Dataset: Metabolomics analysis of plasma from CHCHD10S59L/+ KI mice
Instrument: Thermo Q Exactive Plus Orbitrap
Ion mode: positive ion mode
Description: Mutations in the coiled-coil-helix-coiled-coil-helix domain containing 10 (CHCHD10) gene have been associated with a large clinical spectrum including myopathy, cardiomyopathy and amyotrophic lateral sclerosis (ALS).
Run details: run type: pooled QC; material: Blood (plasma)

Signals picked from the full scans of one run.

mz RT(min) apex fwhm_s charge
215.176 6.55 6.4e5 5 1
502.294 6.55 3.5e5 5 1
347.232 6.55 1.1e6 1 1
230.064 6.55 9.3e5 2 -
211.070 6.55 8.5e5 1 -
170.118 6.55 8.2e5 3 -
82.946 6.55 6.1e5 4 -
325.250 6.55 5.9e5 2 1
375.212 6.55 5.7e5 2 -
74.061 6.55 4.5e5 5 -
314.281 6.55 4.1e5 5 1
329.143 6.56 6.7e5 7 -
158.964 6.57 5.0e5 8 -
61.041 6.59 7.2e5 7 -
273.218 6.59 5.9e5 4 1
128.071 6.60 1.8e6 46 -
246.207 6.61 1.6e6 3 1
104.108 6.61 1.3e6 1 -
120.081 6.61 6.7e5 2 -
211.070 6.61 5.2e5 1 -
82.946 6.61 4.4e5 3 -
120.102 6.61 3.8e5 8 -
347.232 6.61 1.1e6 1 1
325.250 6.61 6.4e5 1 -
260.186 6.61 4.4e5 6 1
579.429 6.63 3.5e5 4 -
116.108 6.63 2.0e6 4 -
423.230 6.65 3.3e5 4 1
172.095 6.65 7.6e5 5 1
86.061 6.66 6.2e5 5 1
211.070 6.66 5.9e5 1 -
120.081 6.66 5.6e5 6 -
137.079 6.66 4.1e5 6 -
338.245 6.66 2.1e6 6 1
123.045 6.66 1.8e6 6 1
119.050 6.66 1.5e6 6 -
360.227 6.66 1.3e6 4 1
72.082 6.66 1.0e6 9 1
118.066 6.66 4.9e5 6 1
362.021 6.67 8.3e5 5 -
166.058 6.67 3.9e5 6 -
147.044 6.68 9.8e5 6 1
421.342 6.68 6.3e5 3 1
249.161 6.68 5.7e5 4 1
95.050 6.68 4.0e5 6 1
61.041 6.69 6.8e5 3 -
242.020 6.70 1.5e6 2 1
526.294 6.70 1.5e6 3 1
399.360 6.70 5.3e5 3 -
242.926 6.70 4.6e5 1 -
437.315 6.70 1.1e6 2 1
192.040 6.70 7.7e5 2 1
258.900 6.71 5.4e5 2 -
264.845 6.71 4.3e5 2 -
83.061 6.72 1.6e6 21 -
61.041 6.73 5.6e5 3 -
425.917 6.73 4.8e5 3 1
210.012 6.73 3.8e5 7 -
363.206 6.74 4.3e5 3 1
123.928 6.74 8.1e5 2 -
208.014 6.75 2.7e6 8 -
528.757 6.75 8.7e5 12 -
564.250 6.75 3.7e5 6 -
123.928 6.76 9.3e5 1 -
122.911 6.77 6.2e5 6 -
794.619 6.77 2.4e6 6 -
712.655 6.77 2.1e6 6 1
796.617 6.77 1.9e6 6 1
216.064 6.77 8.2e5 9 1
124.929 6.78 4.6e5 7 -
696.681 6.78 3.4e5 8 -
546.729 6.78 1.9e6 6 -
462.767 6.78 1.2e6 7 1
694.683 6.78 5.4e5 10 -
294.844 6.79 2.1e6 7 -
376.808 6.79 1.8e6 6 1
630.691 6.79 7.0e5 6 -
210.883 6.79 1.0e6 8 -
126.921 6.79 5.9e5 8 -
190.912 6.80 1.8e6 13 -
280.819 6.80 1.6e6 1 -
276.872 6.80 1.4e6 7 -
114.893 6.80 1.4e6 1 -
358.836 6.80 1.1e6 10 -
610.721 6.80 8.6e5 10 -
282.817 6.80 8.5e5 2 -
363.205 6.80 8.5e5 1 1
104.108 6.80 8.2e5 1 -
264.845 6.80 7.6e5 2 -
188.069 6.80 5.7e5 9 -
534.702 6.80 5.5e5 2 -
61.041 6.80 5.5e5 2 -
258.900 6.80 5.0e5 2 -
510.785 6.80 4.6e5 1 -
448.743 6.80 4.5e5 3 -
778.645 6.80 4.3e5 10 -
426.824 6.80 3.9e5 1 -
226.085 6.80 3.7e5 2 -
79.991 6.80 4.0e5 9 -
798.615 6.81 6.0e5 6 -
526.759 6.82 2.1e6 9 -
442.797 6.82 1.8e6 11 1
532.704 6.82 5.3e5 3 -
612.719 6.82 4.5e5 9 -
360.834 6.82 3.3e5 9 -
502.294 6.82 6.1e5 5 1
540.250 6.83 4.5e5 6 1
61.041 6.83 6.1e5 3 -
83.061 6.85 9.7e5 10 -
520.282 6.87 3.4e5 4 1
482.326 6.87 6.5e5 4 1
58.066 6.88 6.0e5 2 -
104.053 6.89 9.2e5 2 -
61.041 6.90 5.4e5 2 -
804.531 6.90 3.4e5 4 1
77.080 6.90 1.3e6 4 -
480.310 6.90 8.0e5 4 1
58.066 6.90 7.6e5 4 -
818.609 6.90 7.0e5 4 1
227.969 6.90 4.7e5 5 -
393.894 6.90 4.6e5 5 -
98.985 6.91 4.0e5 2 -
766.578 6.91 1.2e6 3 1
820.624 6.91 6.8e5 4 1
125.000 6.91 6.1e5 2 -
409.284 6.92 9.7e5 4 1
824.619 6.92 9.2e5 3 1
830.574 6.92 1.6e6 3 1
102.056 6.92 3.9e5 8 -
510.785 6.92 3.7e5 3 -
209.997 6.92 3.5e5 4 -
309.932 6.92 3.4e5 5 -
133.032 6.93 2.0e6 6 -
371.328 6.93 6.8e5 4 1
264.845 6.93 4.9e5 2 -
118.087 6.93 2.0e6 10 -
376.201 6.93 1.7e6 5 1
104.053 6.93 1.5e6 4 1
152.148 6.93 7.9e5 5 -
338.245 6.94 2.8e6 5 1
820.587 6.94 1.7e6 3 1
152.054 6.94 4.8e5 6 -
118.087 6.95 1.9e6 2 -
86.097 6.95 9.2e5 8 -
838.634 6.95 6.2e5 8 1
151.062 6.95 5.7e5 5 -
125.000 6.95 9.1e5 2 -
797.627 6.97 5.7e5 4 -
516.250 6.97 5.5e5 6 -
125.000 6.97 1.2e6 3 -
58.066 6.97 4.0e5 2 -
792.593 6.98 2.2e6 4 1
98.985 6.98 1.0e6 4 -
260.186 6.98 1.0e6 8 1
74.061 6.98 4.6e5 11 -
828.554 6.99 2.0e6 4 1
118.087 6.99 2.1e6 2 -
455.298 6.99 6.9e5 6 -
492.250 6.99 4.2e5 7 1
834.545 6.99 3.4e5 5 -
58.066 7.00 3.4e5 1 -
794.571 7.01 5.4e5 5 1
363.205 7.01 4.9e5 2 -
104.108 7.01 4.3e5 2 -
258.900 7.01 3.9e5 11 -
792.556 7.02 5.7e5 4 -
826.598 7.02 4.1e5 3 1
83.061 7.02 1.1e6 8 -
106.087 7.03 1.8e6 58 -
61.041 7.03 6.4e5 8 -
793.560 7.04 4.0e5 4 -
98.985 7.04 1.3e6 3 -
851.577 7.04 8.7e5 4 -
237.088 7.04 5.8e5 7 1
88.076 7.05 1.2e6 18 -
116.071 7.06 2.6e6 3 -
850.574 7.06 1.9e6 5 -
852.587 7.06 5.8e5 4 1
818.512 7.06 2.2e6 5 1
835.591 7.06 7.8e5 5 -
817.652 7.06 5.4e5 6 -
744.591 7.06 5.2e5 4 1
778.542 7.07 6.1e5 4 1
769.560 7.07 3.3e5 4 -
766.578 7.07 3.8e5 4 -
98.985 7.08 1.3e6 1 -
803.635 7.08 5.3e5 5 1
118.087 7.08 2.3e6 9 -
768.557 7.08 5.8e5 5 -
743.582 7.08 4.0e5 4 -
798.603 7.09 1.8e6 5 -
834.588 7.09 1.5e6 6 -
173.092 7.09 5.1e5 8 -
836.599 7.09 3.4e5 5 1
742.578 7.09 7.9e5 5 -
838.576 7.09 6.3e5 4 1
832.572 7.09 5.3e5 6 -
798.567 7.10 5.5e5 3 1
799.607 7.10 9.7e5 5 -
144.066 7.11 1.8e6 13 -
287.197 7.11 3.5e5 5 -
791.628 7.12 1.4e6 5 -
786.023 7.12 3.9e5 5 1
149.024 7.13 4.3e5 50 -
282.280 7.14 4.4e5 26 -
172.134 7.14 6.4e5 27 -
98.985 7.15 2.4e6 5 -
770.609 7.15 9.5e5 5 1
773.627 7.15 6.6e5 6 1
240.233 7.15 5.6e5 5 -
343.297 7.16 2.3e6 4 1
770.572 7.16 2.3e6 5 1
381.253 7.17 5.2e5 4 -
809.577 7.18 9.3e5 1 -
810.544 7.18 7.4e5 3 1
764.603 7.19 1.1e6 5 -
794.512 7.19 8.1e5 4 1
828.613 7.19 4.6e5 9 -
158.118 7.20 4.6e5 17 -
234.098 7.21 4.6e5 13 -
104.108 7.21 4.0e5 6 -
166.063 7.21 3.6e5 9 -
185.077 7.21 9.2e5 9 -
149.101 7.22 1.1e6 35 -
192.069 7.22 6.3e5 2 -
864.516 7.22 3.9e5 7 -
758.016 7.23 7.2e5 3 1
824.583 7.23 7.2e5 6 -
759.114 7.23 6.0e5 5 1
58.066 7.23 4.3e5 5 -
147.085 7.24 6.8e5 29 -
825.586 7.24 3.9e5 6 -
744.593 7.25 2.9e6 3 1
820.552 7.25 1.2e6 4 1
112.076 7.25 6.5e5 55 -
856.573 7.25 6.5e5 9 1
215.085 7.25 4.4e5 6 -
803.601 7.25 2.8e6 11 -
144.066 7.25 2.1e6 20 -
826.599 7.25 9.4e5 6 1
822.604 7.25 4.8e5 3 1
781.056 7.25 3.4e5 1 -
842.594 7.25 7.3e5 5 1
106.087 7.26 1.8e6 7 -
814.598 7.26 4.8e5 3 1
74.061 7.26 4.6e5 11 -
840.578 7.26 4.2e5 7 1
72.082 7.26 5.8e5 2 -
748.585 7.27 9.4e5 4 1
804.606 7.27 9.0e5 11 -
830.594 7.27 5.1e5 3 -
782.514 7.27 4.8e5 2 1
426.811 7.27 3.5e5 3 -
427.818 7.27 3.3e5 3 -
754.539 7.28 6.3e5 4 1
770.512 7.29 2.3e6 3 1
822.566 7.29 1.5e6 5 1
854.532 7.29 1.5e6 4 1
72.082 7.29 5.9e5 1 -
61.041 7.29 5.9e5 2 -
838.535 7.29 1.7e6 4 1
83.061 7.29 1.4e6 2 -
294.155 7.29 8.1e5 20 -
836.518 7.29 6.7e5 4 -
718.577 7.29 5.6e5 5 -
852.514 7.29 3.6e5 5 -
88.076 7.30 1.2e6 7 -
400.795 7.30 7.5e5 4 2
772.527 7.30 2.6e6 3 1
72.082 7.30 6.6e5 2 -
858.588 7.30 5.4e5 5 -
122.925 7.31 7.8e5 5 -
88.076 7.31 1.3e6 1 -
61.041 7.31 6.1e5 3 -
837.523 7.31 4.0e5 4 -
840.548 7.31 4.0e5 8 -
768.497 7.31 3.3e5 4 -
276.145 7.32 6.5e5 20 -
399.787 7.32 3.3e5 6 2
776.578 7.32 2.3e6 8 1
812.549 7.32 1.9e6 6 -
720.593 7.32 1.2e6 3 1
355.203 7.32 3.9e5 3 -
828.541 7.33 2.7e6 8 1
83.061 7.33 1.1e6 2 -
393.299 7.33 1.0e6 6 -
813.553 7.33 9.0e5 6 -
72.082 7.33 6.8e5 1 -
122.925 7.33 6.1e5 34 -
786.567 7.34 8.5e5 5 1
802.562 7.34 8.4e5 4 1
138.055 7.34 1.5e6 4 -
720.556 7.34 7.8e5 4 1
839.568 7.35 3.7e5 14 -
413.803 7.35 5.8e5 4 2
392.797 7.36 2.0e6 6 1
390.782 7.37 3.9e5 4 -
188.069 7.37 3.7e5 6 -
391.789 7.37 6.7e5 8 2
132.102 7.38 2.7e6 50 1
802.527 7.38 9.0e5 5 1
125.000 7.38 4.3e5 2 -
98.985 7.38 4.2e5 8 -
476.349 7.38 3.6e5 3 1
706.541 7.38 1.8e6 3 1
61.041 7.38 5.3e5 2 -
794.534 7.39 2.2e6 4 1
172.095 7.39 9.6e5 7 1
120.102 7.39 6.0e5 5 -
386.779 7.39 1.3e6 4 2
86.097 7.40 3.6e5 4 -
770.536 7.40 1.5e6 5 1
61.041 7.41 5.6e5 1 -
830.557 7.41 2.4e6 11 1
838.565 7.41 7.6e5 10 -
324.229 7.41 4.3e5 7 -
84.912 7.43 1.6e6 6 -
86.909 7.43 6.5e5 4 -
70.066 7.43 3.7e5 14 -
379.785 7.44 5.7e5 5 -
810.532 7.45 1.1e6 8 1
86.909 7.45 5.9e5 3 -
74.097 7.45 5.7e5 13 -
170.118 7.45 5.0e5 11 -
758.535 7.45 4.7e5 4 -
115.087 7.45 4.2e5 5 -
833.576 7.45 4.0e5 21 -
812.516 7.45 1.6e6 8 1
756.556 7.45 1.6e6 5 1
418.314 7.45 3.8e5 6 1
752.489 7.46 4.1e5 3 1
400.795 7.46 3.3e5 7 -
119.090 7.46 4.6e5 1 -
74.061 7.46 3.9e5 7 -
777.586 7.47 8.3e5 7 -
821.603 7.47 3.8e5 7 1
746.536 7.47 3.7e5 5 -
102.092 7.49 2.4e6 7 -
856.546 7.50 9.1e5 6 1
840.577 7.50 8.4e5 8 1
164.129 7.50 6.4e5 6 -
86.061 7.50 5.9e5 2 -
74.097 7.50 5.5e5 2 -
61.041 7.51 5.7e5 8 -
178.025 7.53 7.4e5 7 1
748.515 7.53 4.3e5 4 1
162.050 7.54 9.4e5 7 1
804.578 7.54 7.2e5 6 1
86.061 7.54 6.9e5 2 -
96.081 7.54 3.9e5 6 -
806.556 7.55 9.9e5 12 1
852.544 7.55 3.9e5 14 1
804.541 7.56 2.7e6 8 1
802.526 7.56 1.4e6 8 1
826.529 7.56 1.0e6 5 1
321.218 7.56 5.9e5 6 -
842.524 7.56 5.4e5 6 1
854.558 7.56 3.5e5 12 1
567.239 7.57 1.3e6 7 1
404.298 7.57 7.3e5 6 1
273.218 7.57 7.0e5 5 1
386.779 7.57 6.4e5 7 -
650.478 7.57 5.4e5 3 1
674.478 7.58 4.1e5 6 -
750.604 7.58 3.7e5 4 1
813.549 7.60 1.5e6 8 -
387.281 7.61 3.4e5 6 -
86.061 7.62 6.0e5 5 -
856.575 7.63 5.3e5 5 -
496.318 7.63 5.1e5 3 1
534.274 7.63 3.7e5 3 1
518.300 7.63 3.4e5 3 1
720.484 7.63 7.8e5 7 1
154.098 7.64 7.0e5 5 1
112.076 7.66 5.4e5 9 -
712.458 7.66 4.7e5 5 1
747.503 7.66 4.2e5 4 1
86.097 7.66 1.4e6 7 1
112.896 7.66 8.0e5 15 -
706.468 7.66 4.7e5 5 -
746.500 7.67 9.9e5 5 -
380.257 7.67 5.9e5 6 1
159.077 7.68 2.2e6 9 -
131.082 7.68 1.4e6 9 1
732.484 7.69 8.7e5 5 1
714.473 7.69 8.7e5 4 1
622.446 7.71 1.1e6 3 1
692.452 7.71 1.3e6 4 1
834.589 7.71 7.5e5 4 1
717.492 7.71 3.4e5 5 -
716.488 7.73 7.5e5 5 -
726.472 7.73 3.5e5 7 1
730.467 7.74 4.1e5 6 1
828.544 7.74 2.1e6 6 1
500.290 7.74 7.6e5 4 1
86.061 7.74 6.7e5 17 -
734.499 7.74 3.6e5 4 1
484.316 7.75 1.0e6 4 1
462.334 7.75 9.9e5 4 1
709.487 7.75 6.9e5 4 1
